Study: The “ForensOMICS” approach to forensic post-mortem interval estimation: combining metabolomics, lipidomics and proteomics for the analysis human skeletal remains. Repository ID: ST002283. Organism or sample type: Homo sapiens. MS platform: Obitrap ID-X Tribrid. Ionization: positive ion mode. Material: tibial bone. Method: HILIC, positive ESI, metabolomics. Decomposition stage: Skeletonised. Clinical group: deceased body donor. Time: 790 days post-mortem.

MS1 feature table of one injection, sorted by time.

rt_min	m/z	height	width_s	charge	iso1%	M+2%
2.68	143.081	2.4e5	3	-	-	-
2.68	316.186	2.1e5	3	-	-	-
2.68	916.565	2.0e5	5	1	59	-
2.68	436.774	2.0e5	2	2	41	-
2.68	278.210	1.5e5	3	-	-	-
2.68	229.154	1.3e5	5	-	-	-
2.68	301.186	1.2e5	3	-	-	-
2.68	744.580	1.2e5	3	-	-	-
2.68	701.391	1.1e5	3	-	-	-
2.68	612.502	1.0e5	3	-	-	-
2.68	194.081	8.7e4	4	-	-	-
2.68	745.417	8.6e4	3	-	-	-
2.68	277.190	6.8e4	5	-	-	-
2.68	569.067	6.5e4	6	-	-	-
2.68	367.269	6.0e4	24	-	-	-
2.68	226.118	5.2e4	5	-	-	-
2.68	191.081	4.6e4	2	-	-	-
2.70	242.149	1.7e5	5	-	-	-
2.70	265.115	1.5e5	5	-	-	-
2.70	665.795	7.5e4	8	3	69	-
2.71	225.123	3.1e5	4	-	-	-
2.71	115.050	1.1e5	3	-	-	-
2.71	458.787	6.5e4	3	-	-	-
2.71	287.207	5.8e4	3	-	-	-
2.71	960.591	1.4e5	4	1	48	-
2.71	159.076	1.1e5	3	-	-	-
2.71	298.139	1.0e5	13	-	-	-
2.71	189.052	5.6e4	3	-	-	-
2.71	292.126	5.3e4	2	-	-	-
2.71	490.818	4.9e4	3	-	-	-
2.72	211.068	1.7e5	3	-	-	-
2.72	182.190	1.4e5	3	-	-	-
2.72	195.073	9.0e4	2	-	-	-
2.72	309.155	8.7e4	4	-	-	-
2.72	180.149	7.2e4	2	-	-	-
2.72	278.147	6.6e4	5	-	-	-
2.73	264.195	2.6e5	3	1	15	-
2.73	144.065	1.8e5	4	-	-	-
2.73	172.060	9.4e4	3	-	-	-
2.73	189.086	8.8e4	3	-	-	-
2.73	352.147	6.8e4	6	-	-	-
2.73	821.014	5.8e4	6	-	-	-
2.73	802.485	5.2e4	6	-	-	-
2.73	114.055	5.0e4	5	-	-	-
2.73	362.137	4.7e4	2	-	-	-
2.73	342.202	4.4e4	6	-	-	-
2.74	820.512	1.4e5	8	-	-	-
2.74	198.127	1.1e5	4	-	-	-
2.74	185.091	1.1e5	14	-	-	-
2.74	810.998	1.0e5	6	2	87	-
2.74	155.154	9.1e4	4	-	-	-
2.74	255.133	8.6e4	10	-	-	-
2.74	318.950	7.7e4	5	-	-	-
2.74	140.070	5.4e4	5	-	-	-
2.74	663.452	4.8e4	32	-	-	-
2.75	123.055	2.3e5	4	-	-	-
2.75	180.065	1.4e5	4	-	-	-
2.75	170.969	1.3e5	5	-	-	-
2.75	351.206	1.3e5	4	-	-	-
2.75	239.138	7.0e4	4	-	-	-
2.75	386.238	5.5e4	8	-	-	-
2.75	375.224	4.4e4	2	-	-	-
2.76	272.258	2.2e5	4	-	-	-
2.76	330.165	1.5e5	4	-	-	-
2.76	286.175	8.0e4	4	-	-	-
2.76	212.117	7.7e4	4	-	-	-
2.76	442.229	6.1e4	6	-	-	-
2.76	167.117	5.5e4	4	-	-	-
2.76	342.212	4.9e4	15	-	-	-
2.76	282.144	4.5e4	4	-	-	-
2.77	820.011	3.2e5	9	-	-	-
2.77	227.138	1.7e5	6	-	-	-
2.77	150.127	1.3e5	4	-	-	-
2.77	120.080	1.0e5	4	-	-	-
2.77	129.138	8.8e4	2	-	-	-
2.77	196.107	8.6e4	4	-	-	-
2.77	812.503	7.5e4	6	2	65	-
2.77	331.160	6.8e4	4	-	-	-
2.77	320.159	6.7e4	4	-	-	-
2.77	246.242	6.7e4	4	-	-	-
2.77	216.195	6.7e4	2	-	-	-
2.77	594.945	6.3e4	6	-	-	-
2.77	242.113	5.6e4	10	-	-	-
2.77	272.123	5.6e4	10	-	-	-
2.77	887.606	5.5e4	8	2	83	-
2.77	848.513	5.4e4	8	-	-	-
2.77	877.662	5.3e4	18	-	-	-
2.77	332.330	5.2e4	15	-	-	-
2.77	209.091	5.0e4	3	-	-	-
2.77	650.394	4.9e4	7	-	-	-
2.77	166.086	4.7e4	5	-	-	-
2.77	383.192	4.6e4	4	-	-	-
2.77	209.128	4.6e4	6	-	-	-
2.77	690.994	4.6e4	10	-	-	-
2.78	184.111	1.3e5	3	-	-	-
2.78	173.091	1.2e5	4	-	-	-
2.78	252.158	9.4e4	3	-	-	-
2.78	171.112	7.0e4	6	-	-	-
2.79	199.107	1.9e5	6	-	-	-
2.79	645.882	5.9e4	6	-	-	-
